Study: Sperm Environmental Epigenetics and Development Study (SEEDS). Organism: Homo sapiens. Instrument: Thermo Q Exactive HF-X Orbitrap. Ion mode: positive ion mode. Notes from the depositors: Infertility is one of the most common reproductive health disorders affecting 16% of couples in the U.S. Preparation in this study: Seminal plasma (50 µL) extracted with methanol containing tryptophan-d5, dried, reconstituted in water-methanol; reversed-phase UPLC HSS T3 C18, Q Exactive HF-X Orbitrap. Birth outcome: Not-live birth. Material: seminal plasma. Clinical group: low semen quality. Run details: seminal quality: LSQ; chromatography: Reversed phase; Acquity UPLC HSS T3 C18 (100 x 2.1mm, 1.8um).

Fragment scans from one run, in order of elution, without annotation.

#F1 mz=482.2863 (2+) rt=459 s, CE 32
peak_mz: 464.266; 436.270; 110.071; 187.111; 169.101; 201.125; 418.260; 205.122; 352.162; 352.260
I: 100; 65; 44; 42; 35; 33; 32; 27; 25; 23

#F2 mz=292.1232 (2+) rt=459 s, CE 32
peak_mz: 86.096; 292.122; 234.610; 470.157; 355.129; 225.019; 243.030; 235.112; 471.160; 284.092
I: 100; 77; 47; 43; 13; 12; 10; 10; 8; 8

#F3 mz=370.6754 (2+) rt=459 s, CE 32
peak_mz: 110.072; 86.097; 84.045; 74.060; 84.081; 109.101; 545.817; 105.279; 121.928; 134.218
I: 100; 79; 62; 53; 49; 35; 34; 32; 31; 29

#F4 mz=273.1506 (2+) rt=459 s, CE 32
peak_mz: 258.902; 264.668; 156.077; 202.912; 220.884; 110.072; 218.869; 81.070; 240.890; 70.065
I: 100; 75; 51; 40; 33; 27; 24; 22; 20; 20

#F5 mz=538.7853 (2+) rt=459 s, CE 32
peak_mz: 147.077; 84.045; 110.072; 130.050; 460.281; 129.102; 86.096; 84.081; 101.071; 930.497
I: 100; 98; 86; 75; 54; 44; 39; 33; 32; 31

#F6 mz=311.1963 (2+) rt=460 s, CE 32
peak_mz: 311.197; 288.194; 256.186; 279.188; 288.695; 265.191; 110.071; 302.191; 279.688; 256.686
I: 100; 71; 36; 34; 24; 24; 19; 16; 15; 14

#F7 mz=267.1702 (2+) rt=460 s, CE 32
peak_mz: 81.070; 99.081; 114.103; 314.212; 373.259; 209.129; 187.136; 200.122; 260.165; 249.162
I: 100; 70; 56; 36; 35; 34; 33; 16; 15; 12

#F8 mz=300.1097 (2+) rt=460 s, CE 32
peak_mz: 86.096; 268.594; 277.106; 397.081; 88.039; 291.596; 268.100; 132.102; 219.594; 269.095
I: 100; 66; 38; 35; 33; 31; 28; 27; 20; 17

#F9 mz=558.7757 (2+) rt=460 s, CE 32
peak_mz: 120.081; 640.281; 850.417; 369.170; 267.134; 411.715; 320.643; 110.071; 641.284; 851.417
I: 100; 72; 34; 32; 25; 24; 19; 15; 14; 12

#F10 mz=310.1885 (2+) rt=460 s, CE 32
peak_mz: 287.186; 110.071; 288.194; 153.041; 156.077; 278.674; 287.690; 136.075; 147.076; 256.185
I: 100; 59; 57; 52; 46; 40; 39; 38; 35; 35

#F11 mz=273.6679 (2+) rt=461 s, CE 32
peak_mz: 273.668; 258.900; 264.666; 202.911; 81.070; 220.883; 218.869; 265.164; 110.071; 156.077
I: 100; 51; 37; 30; 19; 19; 17; 15; 13; 12

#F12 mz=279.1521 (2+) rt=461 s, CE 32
peak_mz: 149.024; 270.149; 256.186; 110.071; 261.147; 60.045; 256.685; 81.070; 302.784; 406.256
I: 100; 58; 58; 30; 27; 26; 25; 21; 16; 13

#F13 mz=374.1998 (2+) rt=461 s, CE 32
peak_mz: 374.199; 175.119; 70.065; 365.199; 112.086; 268.126; 287.185; 358.172; 229.129; 81.070
I: 100; 9; 8; 7; 5; 5; 4; 4; 4; 4

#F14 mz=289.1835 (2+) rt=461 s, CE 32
peak_mz: 84.081; 289.184; 280.177; 271.172; 280.681; 265.693; 231.140; 316.228; 257.178; 257.680
I: 100; 60; 54; 19; 17; 14; 14; 14; 12; 12

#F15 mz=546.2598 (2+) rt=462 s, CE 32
peak_mz: 120.081; 399.199; 825.386; 615.249; 267.134; 201.123; 356.654; 110.072; 86.096; 87.055
I: 100; 40; 33; 32; 26; 25; 19; 17; 16; 15

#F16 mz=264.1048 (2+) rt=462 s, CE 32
peak_mz: 264.102; 86.097; 206.592; 414.118; 255.144; 215.596; 110.071; 207.086; 317.102; 76.039
I: 100; 61; 31; 28; 22; 20; 16; 15; 10; 10

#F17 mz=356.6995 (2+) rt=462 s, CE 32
peak_mz: 328.188; 356.700; 305.186; 273.178; 328.691; 296.178; 305.685; 347.695; 212.139; 110.072
I: 100; 96; 85; 40; 33; 32; 25; 25; 22; 21

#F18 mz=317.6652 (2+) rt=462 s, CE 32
peak_mz: 137.046; 299.655; 299.199; 285.658; 110.071; 276.651; 308.663; 156.078; 81.070; 281.189
I: 100; 49; 37; 36; 29; 29; 24; 24; 21; 20

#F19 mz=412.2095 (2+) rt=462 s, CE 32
peak_mz: 316.172; 386.194; 74.060; 84.044; 592.393; 147.077; 130.051; 203.104; 110.072; 86.097
I: 100; 99; 92; 92; 82; 74; 71; 68; 52; 44

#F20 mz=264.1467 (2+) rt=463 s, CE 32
peak_mz: 86.096; 255.143; 110.071; 206.593; 414.117; 213.107; 215.597; 255.645; 246.139; 81.070
I: 100; 73; 55; 44; 34; 28; 27; 26; 25; 24

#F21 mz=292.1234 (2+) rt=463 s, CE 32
peak_mz: 86.096; 81.070; 261.890; 277.916; 219.870; 234.612; 302.775; 220.883; 215.789; 84.044
I: 100; 84; 79; 60; 49; 43; 41; 39; 34; 32

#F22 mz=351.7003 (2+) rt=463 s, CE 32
peak_mz: 72.081; 118.086; 270.158; 159.091; 269.126; 286.150; 130.066; 268.139; 279.164; 86.096
I: 100; 71; 61; 60; 38; 36; 34; 27; 24; 23

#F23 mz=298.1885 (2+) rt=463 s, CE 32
peak_mz: 300.062; 282.053; 284.033; 301.059; 236.662; 87.056; 227.658; 435.322; 481.327; 259.664
I: 100; 23; 21; 20; 19; 19; 16; 15; 14; 12

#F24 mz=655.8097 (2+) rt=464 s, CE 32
peak_mz: 110.071; 633.816; 634.317; 213.098; 120.081; 129.102; 1054.541; 136.076; 159.092; 1026.523
I: 100; 75; 47; 32; 13; 12; 12; 9; 8; 8

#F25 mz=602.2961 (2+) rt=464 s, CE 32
peak_mz: 602.297; 498.285; 540.296; 110.071; 386.196; 412.211; 584.289; 512.303; 136.076; 452.281
I: 100; 44; 26; 10; 7; 5; 4; 4; 4; 3

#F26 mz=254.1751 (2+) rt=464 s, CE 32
peak_mz: 81.070; 391.260; 99.080; 236.160; 245.167; 227.158; 187.128; 84.080; 262.179; 392.268
I: 100; 71; 58; 46; 46; 34; 34; 31; 15; 15

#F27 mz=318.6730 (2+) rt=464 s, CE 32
peak_mz: 277.660; 137.045; 286.665; 110.072; 220.885; 156.079; 218.869; 202.874; 322.956; 309.659
I: 100; 90; 66; 64; 58; 58; 51; 49; 45; 23

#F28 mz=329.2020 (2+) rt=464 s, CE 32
peak_mz: 110.071; 329.198; 98.985; 107.049; 156.077; 84.080; 502.322; 305.690; 112.111; 472.717
I: 100; 98; 67; 60; 47; 39; 27; 26; 25; 22

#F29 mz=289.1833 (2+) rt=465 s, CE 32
peak_mz: 84.081; 289.183; 280.178; 271.170; 280.683; 231.139; 81.070; 257.175; 430.258; 248.674
I: 100; 70; 59; 26; 24; 20; 13; 12; 10; 10

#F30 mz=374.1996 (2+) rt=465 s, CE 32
peak_mz: 365.192; 70.065; 175.118; 268.128; 112.086; 358.172; 229.128; 591.287; 110.071; 116.071
I: 100; 80; 63; 47; 46; 45; 44; 37; 35; 34

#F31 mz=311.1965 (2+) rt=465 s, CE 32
peak_mz: 311.196; 110.071; 288.191; 287.688; 156.077; 296.912; 279.186; 208.883; 84.080; 256.184
I: 100; 79; 76; 52; 51; 49; 37; 36; 35; 32

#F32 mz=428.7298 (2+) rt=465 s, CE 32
peak_mz: 72.081; 403.228; 212.139; 617.320; 518.251; 240.136; 398.698; 274.188; 113.071; 251.139
I: 100; 78; 74; 40; 33; 29; 27; 26; 24; 21

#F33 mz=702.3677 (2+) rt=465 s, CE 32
peak_mz: 693.363; 129.102; 693.858; 702.366; 110.072; 654.348; 684.358; 675.352; 147.076; 234.108
I: 100; 59; 48; 35; 31; 24; 19; 19; 12; 12

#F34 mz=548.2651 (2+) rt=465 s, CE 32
peak_mz: 110.072; 526.271; 526.771; 213.098; 86.096; 839.449; 84.044; 84.081; 129.102; 394.256
I: 100; 69; 35; 28; 16; 16; 11; 11; 10; 10

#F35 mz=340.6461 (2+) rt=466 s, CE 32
peak_mz: 84.081; 116.071; 309.651; 107.050; 130.088; 100.113; 340.646; 86.096; 310.147; 70.065
I: 100; 94; 72; 52; 42; 30; 28; 27; 24; 24

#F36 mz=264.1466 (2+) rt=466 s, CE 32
peak_mz: 255.142; 110.071; 232.139; 264.150; 156.076; 255.643; 246.142; 81.070; 241.145; 213.108
I: 100; 38; 28; 27; 25; 21; 20; 19; 14; 12

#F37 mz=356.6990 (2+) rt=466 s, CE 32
peak_mz: 305.186; 356.699; 282.183; 305.686; 273.179; 110.071; 296.181; 86.097; 328.191; 347.697
I: 100; 80; 35; 28; 27; 21; 18; 17; 16; 13

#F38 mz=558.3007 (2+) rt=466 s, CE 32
peak_mz: 133.061; 204.098; 187.072; 86.097; 185.165; 87.055; 101.071; 110.072; 84.045; 813.434
I: 100; 47; 30; 24; 14; 13; 12; 11; 10; 10

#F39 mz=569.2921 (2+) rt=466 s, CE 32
peak_mz: 86.097; 185.165; 569.298; 110.072; 925.425; 213.160; 133.061; 797.364; 101.071; 201.124
I: 100; 98; 73; 47; 40; 38; 38; 37; 32; 32

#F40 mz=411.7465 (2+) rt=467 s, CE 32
peak_mz: 592.397; 74.060; 203.103; 84.044; 86.097; 231.097; 411.745; 721.437; 132.102; 140.071
I: 100; 99; 88; 49; 46; 39; 38; 32; 30; 30

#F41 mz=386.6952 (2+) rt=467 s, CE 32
peak_mz: 84.044; 86.097; 132.102; 197.129; 101.071; 110.072; 298.142; 243.131; 156.080; 156.099
I: 100; 85; 47; 44; 38; 33; 28; 24; 20; 20

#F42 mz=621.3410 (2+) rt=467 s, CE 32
peak_mz: 621.341; 129.102; 240.134; 234.109; 186.124; 147.077; 130.050; 102.055; 595.346; 197.129
I: 100; 91; 17; 15; 15; 14; 11; 9; 8; 8

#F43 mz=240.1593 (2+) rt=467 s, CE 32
peak_mz: 351.227; 84.081; 93.070; 111.080; 222.150; 226.046; 129.091; 333.217; 181.916; 83.086
I: 100; 65; 57; 48; 46; 35; 34; 34; 33; 31

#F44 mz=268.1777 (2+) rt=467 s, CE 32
peak_mz: 81.070; 99.080; 114.103; 316.228; 375.274; 210.136; 201.132; 250.170; 259.174; 268.179
I: 100; 67; 65; 57; 37; 33; 16; 12; 11; 11

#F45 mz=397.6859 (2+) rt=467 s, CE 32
peak_mz: 86.096; 120.081; 281.196; 375.690; 156.103; 132.102; 379.266; 84.044; 110.071; 112.112
I: 100; 37; 30; 29; 22; 21; 19; 19; 16; 16

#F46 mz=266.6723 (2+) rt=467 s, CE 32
peak_mz: 257.666; 237.909; 84.081; 234.667; 120.082; 134.097; 234.152; 257.154; 250.609; 81.070
I: 100; 54; 53; 52; 50; 42; 40; 35; 34; 31

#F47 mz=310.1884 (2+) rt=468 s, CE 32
peak_mz: 310.190; 287.186; 278.181; 255.178; 110.072; 287.688; 264.183; 301.183; 278.680; 255.678
I: 100; 84; 44; 31; 26; 26; 19; 18; 17; 12

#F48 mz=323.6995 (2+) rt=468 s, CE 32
peak_mz: 314.694; 315.196; 323.700; 175.119; 312.177; 110.071; 70.065; 156.077; 308.934; 156.594
I: 100; 33; 32; 22; 14; 13; 12; 11; 10; 9

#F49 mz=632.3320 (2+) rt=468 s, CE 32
peak_mz: 632.330; 110.071; 129.102; 237.125; 565.528; 136.075; 565.777; 753.701; 209.140; 754.033
I: 100; 48; 20; 15; 14; 11; 10; 9; 7; 7

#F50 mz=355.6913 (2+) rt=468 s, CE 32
peak_mz: 327.181; 355.691; 304.178; 295.171; 86.097; 272.170; 327.683; 304.681; 110.071; 162.113
I: 100; 96; 85; 41; 38; 36; 33; 30; 26; 24

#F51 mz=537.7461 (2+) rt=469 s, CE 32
peak_mz: 120.081; 110.071; 86.097; 808.363; 84.081; 598.223; 84.045; 129.103; 267.135; 390.684
I: 100; 90; 33; 31; 31; 31; 30; 29; 27; 26

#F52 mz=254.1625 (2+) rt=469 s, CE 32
peak_mz: 114.103; 335.245; 276.196; 93.070; 111.081; 83.086; 129.091; 236.151; 245.158; 254.164
I: 100; 51; 49; 34; 32; 24; 22; 18; 18; 16

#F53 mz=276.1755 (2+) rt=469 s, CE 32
peak_mz: 214.649; 223.654; 84.081; 246.656; 218.135; 237.650; 437.301; 87.056; 391.298; 266.672
I: 100; 81; 41; 40; 38; 37; 32; 29; 23; 21

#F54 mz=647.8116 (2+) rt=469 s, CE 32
peak_mz: 110.072; 129.102; 120.081; 532.272; 126.055; 596.790; 187.107; 136.076; 201.124; 101.071
I: 100; 47; 39; 35; 23; 22; 21; 20; 19; 16

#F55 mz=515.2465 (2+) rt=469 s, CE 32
peak_mz: 72.081; 532.273; 746.370; 647.300; 256.129; 284.124; 212.140; 239.103; 240.135; 747.370
I: 100; 66; 56; 52; 44; 24; 23; 17; 15; 15

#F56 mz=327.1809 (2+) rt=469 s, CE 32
peak_mz: 295.172; 98.985; 110.072; 304.182; 318.177; 156.077; 272.171; 123.043; 84.081; 295.671
I: 100; 89; 84; 72; 71; 71; 69; 43; 38; 37

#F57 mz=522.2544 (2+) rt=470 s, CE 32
peak_mz: 760.384; 661.317; 256.129; 532.273; 201.124; 212.140; 110.072; 284.124; 761.387; 240.136
I: 100; 73; 59; 52; 40; 34; 31; 30; 27; 26

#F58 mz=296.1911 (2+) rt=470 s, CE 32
peak_mz: 250.186; 273.188; 296.192; 250.687; 299.062; 273.690; 110.072; 241.180; 281.051; 232.176
I: 100; 96; 79; 32; 32; 31; 15; 13; 7; 6

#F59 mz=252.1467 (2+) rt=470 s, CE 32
peak_mz: 252.150; 172.092; 131.085; 213.098; 229.144; 243.143; 149.090; 110.071; 156.077; 195.090
I: 100; 54; 38; 29; 26; 25; 24; 22; 18; 16

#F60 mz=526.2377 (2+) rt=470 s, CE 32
peak_mz: 504.242; 110.071; 504.743; 86.097; 84.044; 84.081; 201.125; 439.722; 129.102; 521.510
I: 100; 45; 44; 18; 14; 13; 13; 10; 9; 8

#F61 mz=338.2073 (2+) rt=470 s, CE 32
peak_mz: 84.081; 320.688; 329.204; 110.071; 156.077; 329.696; 529.302; 213.097; 321.193; 341.197
I: 100; 57; 34; 31; 28; 27; 21; 17; 16; 12

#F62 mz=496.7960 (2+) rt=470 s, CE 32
peak_mz: 496.795; 84.081; 110.072; 86.097; 201.124; 487.789; 474.803; 129.102; 475.294; 478.274
I: 100; 52; 49; 39; 33; 30; 22; 21; 18; 17

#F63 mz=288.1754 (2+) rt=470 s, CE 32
peak_mz: 256.677; 247.674; 265.685; 255.680; 226.650; 110.072; 278.681; 264.687; 84.081; 279.173
I: 100; 69; 66; 51; 45; 42; 38; 34; 34; 33

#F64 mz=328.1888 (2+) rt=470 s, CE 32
peak_mz: 305.186; 282.183; 110.072; 305.688; 296.677; 273.671; 264.665; 125.096; 98.984; 302.829
I: 100; 54; 45; 44; 32; 25; 21; 19; 18; 18

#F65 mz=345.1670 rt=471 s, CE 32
peak_mz: 345.167; 84.080; 336.698; 112.111; 81.070; 284.182; 327.697; 110.071; 252.172; 87.055
I: 100; 2; 2; 2; 1; 1; 1; 1; 1; 1

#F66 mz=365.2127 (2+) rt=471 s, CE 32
peak_mz: 110.071; 347.182; 336.931; 255.176; 277.688; 84.044; 84.080; 129.139; 334.237; 592.350
I: 100; 47; 16; 15; 13; 11; 11; 9; 8; 8

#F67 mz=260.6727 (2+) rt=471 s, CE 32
peak_mz: 213.960; 203.938; 129.103; 185.928; 231.973; 227.939; 168.925; 183.914; 84.081; 247.025
I: 100; 99; 78; 76; 73; 60; 58; 51; 51; 38

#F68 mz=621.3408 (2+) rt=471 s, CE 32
peak_mz: 621.337; 129.102; 110.071; 120.081; 86.097; 240.136; 147.076; 136.075; 130.050; 102.055
I: 100; 68; 41; 23; 22; 11; 10; 10; 10; 9

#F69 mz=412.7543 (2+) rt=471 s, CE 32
peak_mz: 594.411; 74.060; 203.103; 86.097; 412.753; 84.045; 231.097; 723.461; 595.413; 140.071
I: 100; 96; 77; 52; 52; 47; 38; 32; 28; 26

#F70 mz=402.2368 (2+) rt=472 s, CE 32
peak_mz: 402.236; 84.081; 129.102; 110.072; 444.285; 130.086; 84.044; 426.270; 147.113; 393.727
I: 100; 43; 21; 15; 15; 11; 8; 7; 6; 6

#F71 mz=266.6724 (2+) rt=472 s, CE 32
peak_mz: 257.667; 84.081; 258.169; 234.665; 266.673; 237.910; 193.085; 197.082; 81.070; 120.082
I: 100; 47; 44; 37; 37; 32; 32; 32; 25; 22

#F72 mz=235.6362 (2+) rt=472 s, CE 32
peak_mz: 217.626; 110.071; 218.127; 189.595; 196.602; 167.598; 126.579; 226.630; 82.053; 221.078
I: 100; 27; 22; 21; 19; 18; 17; 17; 16; 13

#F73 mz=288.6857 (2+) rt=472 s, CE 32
peak_mz: 265.683; 256.676; 247.672; 84.081; 81.070; 257.178; 271.172; 226.649; 280.179; 99.080
I: 100; 90; 77; 73; 60; 50; 49; 35; 34; 26

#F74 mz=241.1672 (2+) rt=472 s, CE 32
peak_mz: 183.912; 223.158; 229.000; 227.022; 227.939; 201.924; 243.021; 105.035; 83.085; 209.160
I: 100; 60; 56; 44; 31; 23; 20; 15; 9; 9

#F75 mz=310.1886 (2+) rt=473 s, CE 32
peak_mz: 310.192; 287.186; 278.181; 255.177; 110.071; 287.686; 278.682; 301.181; 136.076; 264.183
I: 100; 81; 38; 25; 23; 22; 18; 18; 16; 16

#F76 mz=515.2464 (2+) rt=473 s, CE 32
peak_mz: 110.071; 72.081; 84.081; 84.045; 129.102; 201.124; 86.096; 469.283; 532.274; 497.275
I: 100; 65; 59; 56; 50; 44; 39; 38; 37; 30

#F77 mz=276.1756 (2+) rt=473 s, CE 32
peak_mz: 130.066; 84.081; 266.674; 246.152; 230.143; 267.177; 232.004; 223.147; 208.887; 72.937
I: 100; 72; 44; 38; 38; 32; 31; 31; 27; 20

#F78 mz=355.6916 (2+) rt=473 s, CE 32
peak_mz: 304.178; 355.692; 327.181; 304.679; 110.072; 281.175; 346.686; 295.170; 272.171; 86.097
I: 100; 61; 37; 28; 16; 16; 14; 12; 12; 10

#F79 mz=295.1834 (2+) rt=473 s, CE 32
peak_mz: 272.181; 295.184; 249.178; 272.682; 249.680; 110.071; 263.175; 240.172; 263.683; 388.287
I: 100; 71; 67; 32; 22; 19; 9; 8; 5; 5

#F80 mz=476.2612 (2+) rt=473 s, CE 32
peak_mz: 173.129; 86.096; 751.405; 110.072; 201.123; 84.081; 101.071; 84.044; 129.102; 207.112
I: 100; 33; 25; 24; 21; 16; 16; 15; 15; 14

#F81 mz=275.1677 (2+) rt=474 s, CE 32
peak_mz: 260.902; 84.081; 212.071; 247.050; 229.039; 230.082; 245.651; 60.045; 266.176; 242.931
I: 100; 83; 81; 76; 72; 54; 40; 33; 33; 28

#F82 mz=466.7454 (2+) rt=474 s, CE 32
peak_mz: 203.103; 159.092; 74.060; 702.393; 231.097; 72.081; 118.086; 394.208; 84.045; 140.070
I: 100; 86; 69; 68; 56; 52; 49; 38; 35; 34

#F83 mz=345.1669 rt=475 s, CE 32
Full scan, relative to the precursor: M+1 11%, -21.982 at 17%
peak_mz: 345.167; 84.081; 112.112; 123.044; 86.097; 119.050; 296.949; 110.072
I: 100; 2; 1; 1; 1; 1; 1; 1

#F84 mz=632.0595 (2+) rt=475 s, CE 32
peak_mz: 110.071; 237.125; 136.076; 632.055; 566.031; 129.103; 565.793; 209.140; 120.081; 201.123
I: 100; 22; 21; 17; 16; 14; 14; 13; 12; 12

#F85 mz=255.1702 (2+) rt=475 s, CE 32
peak_mz: 237.161; 246.165; 131.108; 201.168; 237.662; 215.166; 255.171; 240.937; 241.036; 152.113
I: 100; 41; 30; 30; 23; 22; 15; 15; 14; 11

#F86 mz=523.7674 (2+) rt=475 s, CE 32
peak_mz: 120.081; 110.071; 419.293; 461.302; 129.102; 84.081; 86.096; 84.044; 201.123; 165.104
I: 100; 63; 57; 50; 48; 47; 42; 27; 27; 21

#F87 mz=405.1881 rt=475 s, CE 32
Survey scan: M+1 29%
peak_mz: 405.187; 110.071; 277.104; 84.044; 120.081; 86.096; 84.080; 387.167; 294.729; 55.901
I: 100; 7; 3; 3; 3; 3; 2; 2; 2; 2

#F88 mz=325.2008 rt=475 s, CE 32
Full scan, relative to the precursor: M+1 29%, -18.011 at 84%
peak_mz: 271.170; 289.182; 81.070; 220.882; 315.699; 84.081; 145.102; 306.700; 110.071; 202.872
I: 100; 76; 75; 64; 63; 61; 48; 48; 48; 46

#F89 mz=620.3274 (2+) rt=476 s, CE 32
peak_mz: 620.330; 110.072; 914.476; 86.096; 326.184; 526.270; 886.483; 129.102; 815.403; 120.081
I: 100; 82; 14; 12; 11; 10; 8; 7; 7; 6

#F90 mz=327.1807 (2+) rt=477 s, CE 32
peak_mz: 327.182; 304.178; 295.666; 272.662; 110.071; 304.681; 281.177; 98.984; 295.178; 286.666
I: 100; 67; 33; 24; 20; 19; 18; 14; 10; 8

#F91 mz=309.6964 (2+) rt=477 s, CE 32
peak_mz: 110.072; 309.696; 300.692; 84.081; 301.191; 156.077; 299.200; 278.179; 284.172; 317.211
I: 100; 69; 65; 60; 32; 27; 26; 26; 26; 25

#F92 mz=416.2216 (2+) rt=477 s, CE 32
peak_mz: 159.092; 72.081; 118.086; 334.679; 397.183; 510.268; 130.066; 187.087; 86.097; 696.347
I: 100; 71; 68; 47; 39; 32; 30; 20; 20; 19

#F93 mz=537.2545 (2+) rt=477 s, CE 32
peak_mz: 110.071; 120.082; 86.096; 84.081; 84.044; 129.103; 201.124; 597.238; 528.285; 156.076
I: 100; 67; 46; 42; 40; 33; 30; 30; 22; 21

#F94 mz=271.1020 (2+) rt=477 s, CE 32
peak_mz: 153.041; 371.153; 389.161; 197.012; 225.009; 179.003; 256.909; 195.087; 271.102; 186.081
I: 100; 27; 23; 18; 12; 11; 9; 8; 7; 6

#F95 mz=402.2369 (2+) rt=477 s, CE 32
peak_mz: 402.236; 110.071; 84.081; 129.102; 86.096; 393.250; 84.045; 764.263; 101.072; 494.797
I: 100; 43; 41; 28; 16; 13; 13; 10; 10; 9

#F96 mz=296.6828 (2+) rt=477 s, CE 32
peak_mz: 299.062; 281.051; 283.030; 265.020
I: 100; 22; 19; 7

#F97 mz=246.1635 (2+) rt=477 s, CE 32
peak_mz: 183.912; 217.954; 213.960; 199.943; 201.922; 231.970; 185.928; 203.939; 70.066; 121.085
I: 100; 55; 35; 35; 23; 23; 15; 15; 12; 12

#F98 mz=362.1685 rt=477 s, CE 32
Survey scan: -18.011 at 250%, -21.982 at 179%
peak_mz: 362.165; 138.053; 265.115; 84.080; 110.071; 312.152; 70.065; 175.121
I: 100; 13; 13; 9; 8; 7; 6; 6

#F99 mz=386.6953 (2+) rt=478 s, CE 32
peak_mz: 84.045; 86.096; 197.129; 132.102; 101.071; 298.140; 243.132; 241.118; 129.066; 248.114
I: 100; 81; 45; 43; 35; 26; 25; 20; 18; 15

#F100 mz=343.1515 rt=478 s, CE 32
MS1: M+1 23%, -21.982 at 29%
peak_mz: 343.152; 110.073; 84.081; 86.097; 84.044; 70.065
I: 100; 1; 1; 1; 1; 1
